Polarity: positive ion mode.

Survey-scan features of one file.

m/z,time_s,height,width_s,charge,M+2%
346.222,140,1.5e4,2,1,-
348.177,140,5.7e3,3,-,-
448.240,140,4.8e3,2,-,-
243.184,140,3.1e4,2,2,-
229.155,140,1.5e4,3,-,-
306.038,140,9.8e3,2,1,-
160.076,140,6.7e3,2,-,-
447.988,140,4.0e3,2,2,-
597.312,140,3.5e3,2,3,-
159.092,140,3.3e4,2,-,-
188.318,140,3.0e4,2,-,-
132.081,140,2.6e4,2,1,-
115.054,140,2.5e4,2,1,109
289.049,140,2.3e4,2,-,-
130.065,140,1.6e4,2,1,-
142.065,140,1.5e4,2,-,-
497.863,140,1.1e4,2,-,-
243.044,140,8.9e3,2,-,-
373.001,140,6.9e3,2,-,-
447.133,140,6.1e3,1,-,-
438.587,140,5.8e3,2,3,-
178.134,140,4.8e3,3,-,-
302.080,140,4.8e3,3,-,-
341.013,140,4.5e3,2,-,-
498.465,140,4.5e3,3,-,-
631.567,140,4.3e3,2,-,-
91.054,140,4.1e3,2,-,-
586.545,140,3.9e3,3,-,-
632.060,140,3.7e3,3,-,-
290.057,140,3.7e3,2,-,-
622.327,141,2.6e4,2,-,-
622.077,141,1.9e4,2,2,-
227.081,141,1.4e4,3,-,-
498.064,141,1.4e4,2,-,-
498.266,141,9.9e3,2,-,-
622.829,141,8.8e3,2,-,-
590.654,141,8.7e3,2,-,-
442.992,141,8.0e3,2,2,-
443.243,141,7.3e3,2,-,-
631.813,141,5.6e3,2,2,-
505.654,141,5.2e3,3,-,-
658.840,141,4.9e3,5,-,-
505.453,141,4.6e3,2,-,-
452.729,141,3.6e3,2,-,-
590.315,141,1.8e4,2,-,-
414.908,141,1.1e4,2,3,-
590.063,141,9.2e3,3,-,-
472.452,141,5.7e3,3,-,-
472.254,141,5.4e3,3,-,-
472.654,141,5.0e3,3,-,-
654.341,141,3.8e3,2,-,-
439.575,141,3.6e3,2,-,-
590.058,142,8.9e3,3,-,-
708.356,142,7.4e3,2,-,-
708.108,142,6.2e3,2,2,-
325.519,142,5.4e3,2,-,-
640.089,142,5.2e3,3,2,-
567.089,142,5.0e3,2,-,-
529.275,142,4.6e3,3,-,-
547.634,142,4.2e3,2,-,-
566.690,142,4.0e3,3,-,-
487.774,142,3.9e3,2,-,-
590.812,142,3.8e3,3,-,-
594.808,142,3.7e3,7,1,-
640.083,142,6.0e3,3,-,-
566.892,142,5.7e3,3,-,-
639.832,142,5.4e3,2,2,-
512.268,142,4.8e3,2,-,-
386.627,142,2.1e4,2,2,-
734.301,142,1.7e4,2,1,11
187.180,143,2.6e4,2,1,-
441.333,143,8.5e3,2,1,-
221.169,143,8.3e3,2,-,-
272.936,143,6.7e3,3,-,-
494.020,143,4.0e3,3,-,-
475.256,143,1.4e4,2,2,-
475.506,143,1.2e4,2,-,-
633.333,143,9.1e3,2,3,-
577.266,143,8.8e3,2,1,-
484.740,143,4.1e3,3,2,-
484.988,143,4.0e3,2,-,-
114.090,143,6.5e3,2,-,-
281.110,143,4.2e3,2,-,-
682.044,143,3.7e3,2,-,-
493.772,143,3.7e3,3,2,-
682.369,143,4.1e3,2,-,-
532.782,143,3.7e3,3,2,-
509.609,144,4.2e3,2,3,-
448.251,144,1.7e4,2,2,-
459.243,144,1.7e4,2,2,-
456.233,144,1.4e4,2,2,-
304.493,144,1.3e4,1,3,-
873.513,144,7.2e3,2,1,-
692.044,144,6.1e3,2,3,-
467.224,144,5.4e3,3,-,-
443.487,144,3.7e3,3,-,-
276.181,144,2.7e4,2,-,-
472.928,145,1.1e4,2,3,-
590.305,145,6.5e3,3,1,-
561.285,145,5.6e3,2,2,-
412.560,145,4.3e3,4,2,-
590.556,145,4.2e3,1,-,-
360.685,145,3.7e3,2,-,-
261.143,145,2.5e4,2,1,-
443.236,145,6.2e3,3,-,-
437.575,145,4.1e3,2,3,-
442.558,145,1.9e4,2,3,-
362.188,145,4.5e3,2,-,-
547.622,146,1.6e4,2,3,-
207.149,146,1.3e4,2,1,-
190.123,146,6.1e3,2,-,-
378.630,146,5.3e3,1,2,-
718.302,146,4.7e3,2,1,-
326.171,146,5.1e3,2,-,-
572.287,146,4.9e3,4,3,-
558.287,146,3.8e3,3,-,-
283.175,146,2.3e4,2,-,-
321.131,146,5.2e3,2,-,-
300.200,146,3.6e3,2,-,-
686.315,147,1.4e4,2,1,-
362.636,147,9.0e3,2,2,-
236.999,147,4.2e3,2,-,-
155.154,147,1.2e4,2,-,-
504.934,147,8.0e3,2,3,-
147.035,147,3.9e3,17,-,-
316.211,147,1.2e4,2,1,-
622.316,148,3.6e3,3,2,-
548.283,148,1.1e4,3,-,-
434.876,148,8.6e3,2,3,-
651.806,148,4.7e3,3,2,-
447.527,148,3.9e3,2,3,-
506.271,148,3.8e3,2,-,-
461.249,149,1.0e4,2,1,-
458.553,149,9.1e3,2,3,-
272.933,149,7.8e3,4,-,-
506.518,149,4.5e3,2,-,-
691.367,149,4.3e3,2,-,-
548.618,149,4.2e3,3,-,-
309.172,149,3.9e3,1,-,-
301.120,149,6.7e3,4,1,-
471.204,149,3.8e3,2,3,-
384.772,149,1.3e4,2,2,-
477.561,149,7.3e3,2,3,-
126.996,149,4.8e3,3,-,-
218.974,149,4.7e3,4,-,-
333.878,149,3.5e3,3,3,-
174.022,150,1.5e4,2,-,-
522.290,150,9.3e3,2,2,-
505.265,150,5.3e3,2,3,-
760.881,150,4.3e3,3,2,-
520.242,150,6.9e3,3,3,-
423.222,150,4.9e3,2,-,-
268.660,150,2.4e4,2,-,-
222.150,150,5.3e3,3,-,-
269.126,151,1.9e4,2,-,-
188.070,151,5.9e3,2,-,-
247.144,151,3.8e3,2,-,-
88.953,151,2.6e4,1,-,-
316.055,151,2.4e4,1,-,-
198.941,151,1.7e4,1,-,-
188.919,151,1.3e4,1,-,-
280.099,151,8.9e3,1,-,-
231.907,151,8.4e3,46,-,-
120.080,151,6.5e3,3,-,-
77.039,151,6.1e3,2,-,-
100.110,151,4.7e3,3,-,-
216.951,151,3.7e3,20,-,-
167.013,151,2.1e4,87,-,-
585.375,151,1.2e4,2,1,-
293.191,151,4.6e3,2,-,-
407.220,152,3.0e4,2,1,-
765.370,152,2.5e4,2,2,-
523.233,152,2.4e4,2,3,-
392.678,152,2.3e4,2,2,-
392.925,152,1.7e4,2,-,-
517.912,152,7.1e3,3,3,-
535.882,152,6.2e3,2,-,-
429.204,152,4.7e3,3,-,-
402.163,152,4.7e3,2,2,-
784.341,152,4.1e3,2,1,-
490.208,152,4.0e3,2,3,-
295.129,152,9.2e3,2,1,-
402.414,152,3.6e3,2,-,-
388.683,152,3.6e3,2,-,-
396.873,153,1.0e4,2,3,-
263.138,153,4.7e3,3,-,-
130.159,153,1.1e4,2,-,-
327.200,153,2.8e4,2,1,-
344.227,153,2.1e4,2,1,-
365.157,153,5.2e3,2,-,-
603.309,154,4.4e3,2,-,-
321.131,154,3.7e3,2,-,-
653.323,154,1.0e4,1,1,-
257.975,154,5.9e3,4,1,-
126.991,154,5.0e3,62,-,-
547.759,154,1.0e4,2,2,-
118.122,154,6.9e3,27,-,-
346.141,154,6.2e3,2,-,-
378.161,154,4.8e3,2,3,-
139.018,155,9.9e3,121,-,-
291.102,155,4.7e3,2,-,-
372.219,155,4.3e3,4,2,-
526.046,155,9.7e3,2,2,-
450.762,155,8.8e3,2,2,-
272.936,155,7.6e3,3,-,-
218.977,155,4.8e3,17,-,-
547.306,155,3.7e3,2,3,-
526.292,155,1.0e4,2,-,-
358.197,155,7.5e3,3,-,-
578.797,155,4.4e3,4,-,-
472.288,155,4.3e3,3,2,-
583.277,156,8.1e3,2,-,-
246.170,156,3.4e4,2,-,-
243.146,156,4.0e3,2,-,-
221.166,156,3.2e4,2,-,-
660.628,156,1.8e4,3,-,-
770.568,156,1.6e4,2,3,-
661.059,156,1.5e4,2,-,-
578.431,156,9.7e3,3,-,-
578.179,156,8.3e3,2,2,-
661.205,156,8.3e3,2,-,-
660.488,156,8.1e3,2,-,-
578.553,156,7.0e3,2,-,-
834.419,156,6.9e3,3,3,-
715.363,156,6.4e3,3,-,-
924.675,156,6.1e3,2,-,-
791.912,156,5.5e3,2,3,-
661.346,156,5.4e3,3,-,-
792.411,156,5.3e3,2,-,-
924.873,156,5.0e3,3,-,-
924.475,156,4.6e3,2,-,-
627.995,156,3.8e3,2,-,-
679.499,156,3.7e3,2,-,-
709.795,156,3.3e4,2,1,-
828.088,156,3.2e4,2,-,-
660.775,156,2.3e4,2,-,-
827.921,156,2.3e4,2,2,-
710.363,156,2.2e4,2,-,-
660.919,156,2.2e4,2,-,-
770.733,156,2.0e4,2,-,-
621.320,156,1.5e4,3,-,-
621.450,156,1.4e4,3,-,-
709.650,156,1.4e4,2,1,-
828.589,156,1.3e4,2,-,-
771.070,156,1.3e4,2,-,-
578.303,156,1.2e4,2,-,-
621.195,156,1.1e4,3,2,-
621.572,156,1.0e4,2,-,-
827.755,156,9.7e3,3,1,-
993.701,156,9.1e3,2,-,-
679.071,156,8.9e3,2,-,-
679.210,156,8.4e3,2,-,-
792.078,156,8.1e3,3,-,-
834.580,156,7.4e3,3,-,-
642.481,156,7.3e3,2,-,-
770.402,156,7.1e3,3,1,-
670.924,156,6.8e3,2,-,-
678.922,156,6.8e3,3,-,-
671.065,156,6.6e3,2,-,-
679.355,156,6.2e3,2,-,-
834.248,156,6.1e3,3,3,-
715.355,156,6.1e3,3,-,-
715.643,156,5.8e3,2,-,-
993.902,156,5.7e3,2,-,-
782.408,156,5.6e3,2,3,-
670.777,156,5.4e3,2,-,-
994.105,156,5.0e3,2,-,-
671.204,156,4.6e3,2,-,-
777.222,156,4.5e3,2,-,-
715.211,156,4.4e3,3,-,-
671.779,156,4.3e3,2,2,-
834.911,156,4.2e3,2,-,-
621.076,156,4.1e3,3,-,-
925.077,156,4.1e3,2,-,-
448.188,157,1.4e4,2,3,-
993.501,157,9.3e3,3,-,-
749.392,157,6.5e3,2,-,-
782.571,157,5.8e3,2,-,-
642.628,157,5.6e3,2,-,-
770.392,157,5.6e3,2,1,-
993.311,157,5.5e3,3,-,-
715.498,157,4.6e3,2,-,-
562.303,157,4.1e3,2,-,-
642.767,157,4.0e3,3,-,-
460.840,157,3.9e3,2,-,-
782.908,157,3.6e3,2,-,-
749.224,157,4.9e3,3,3,-
573.754,157,4.5e3,2,-,-
392.187,157,2.3e4,2,2,-
373.214,157,1.6e4,2,2,-
261.795,157,1.1e4,2,-,-
384.202,157,8.3e3,1,-,-
395.197,157,5.9e3,2,2,-
609.277,157,4.8e3,2,2,-
599.353,157,4.1e3,2,1,-
177.138,157,3.9e3,6,-,-
538.288,157,3.6e3,3,2,-
255.013,157,3.6e3,5,-,-
574.495,158,7.9e3,2,-,-
383.898,158,6.8e3,2,-,-
574.293,158,5.1e3,2,-,-
520.507,158,4.5e3,2,-,-
456.845,158,1.0e4,2,-,-
456.646,158,7.7e3,2,-,-
574.694,158,6.9e3,2,-,-
279.096,158,6.9e3,3,-,-
570.806,158,6.1e3,2,-,-
457.045,158,5.8e3,2,-,-
570.555,158,4.5e3,3,2,-
574.893,158,3.9e3,2,-,-
343.235,158,3.7e3,1,-,-
575.339,158,3.7e3,2,-,-
733.845,158,1.0e4,2,2,-
502.218,158,6.8e3,2,3,-
457.052,158,6.2e3,2,-,-
190.089,159,7.3e3,2,-,-
390.804,159,6.7e3,2,-,-
366.903,159,5.9e3,2,3,-
488.000,159,3.7e3,2,-,-
488.250,159,3.6e3,2,-,-
388.254,160,3.0e4,2,1,-
371.228,160,1.6e4,2,1,-
409.182,160,3.7e3,2,-,-
593.911,160,2.7e4,2,-,-
594.109,160,2.2e4,2,-,-
593.707,160,1.6e4,2,1,-
594.308,160,1.4e4,2,-,-
742.139,160,9.2e3,2,-,-
742.383,160,8.8e3,2,-,-
495.096,160,7.1e3,2,3,-
594.511,160,6.3e3,2,-,-
741.881,160,5.9e3,2,-,-
494.925,160,5.6e3,2,3,-
742.631,160,5.3e3,2,-,-
167.549,160,5.1e3,190,-,-
601.495,160,4.6e3,2,-,-
362.239,160,4.1e3,2,-,-
601.694,160,3.7e3,2,-,-
667.090,160,6.3e3,2,-,-
129.979,160,4.3e3,38,-,-
599.390,160,4.1e3,2,-,-
699.356,161,1.7e4,2,1,-
687.319,161,1.5e4,2,2,-
699.102,161,1.1e4,2,2,-
699.854,161,6.6e3,2,-,-
494.270,161,4.3e3,3,2,-
666.846,161,4.1e3,2,2,-
272.936,161,8.4e3,7,-,-
471.199,161,5.6e3,2,3,-
272.186,161,1.8e4,2,-,-
215.125,161,1.1e4,4,-,-
377.145,161,8.1e3,2,-,-
605.312,161,5.0e3,3,2,-
336.193,161,5.0e3,2,-,-
417.702,161,3.6e3,2,-,-
543.616,161,1.8e4,2,3,-
328.160,161,1.5e4,2,2,-
417.451,161,4.3e3,2,2,-
556.265,161,3.6e3,3,3,-
219.108,162,7.0e3,2,-,-
306.145,162,3.7e3,2,-,-
246.170,162,1.4e4,2,-,-
147.091,162,1.3e4,4,1,-
630.301,162,6.0e3,2,-,-
330.205,162,5.2e3,2,-,-
218.974,162,4.6e3,3,-,-
541.283,162,4.4e3,2,-,-
395.216,162,3.8e3,2,-,-
948.209,162,2.6e4,2,2,-
758.574,162,2.1e4,2,-,-
759.576,162,1.9e4,2,-,-
948.962,162,1.7e4,3,-,-
766.562,162,1.5e4,2,-,-
766.762,162,1.3e4,2,-,-
766.360,162,1.2e4,2,1,-
787.369,162,1.2e4,2,2,-
947.959,162,9.8e3,2,-,-
766.963,162,8.4e3,2,-,-
957.949,162,7.8e3,2,-,-
630.100,162,6.9e3,2,-,-
787.118,162,6.9e3,2,2,-
793.378,162,6.0e3,3,-,-
957.696,162,5.4e3,2,2,-
830.596,162,5.2e3,3,-,-
830.399,162,5.2e3,3,-,-
629.898,162,5.0e3,2,-,-
767.162,162,4.8e3,2,-,-
793.584,162,4.6e3,3,-,-
766.156,162,4.3e3,2,-,-
793.183,162,4.1e3,3,-,-
774.157,162,4.1e3,3,-,-
830.194,162,4.1e3,2,-,-
830.801,162,4.0e3,3,-,-
638.970,162,3.9e3,2,-,-
763.361,162,3.8e3,3,-,-
236.070,162,3.8e3,5,-,-
630.498,162,3.6e3,2,-,-
393.756,163,6.2e3,2,2,-
774.145,163,4.0e3,3,-,-
640.330,163,4.7e3,4,2,-
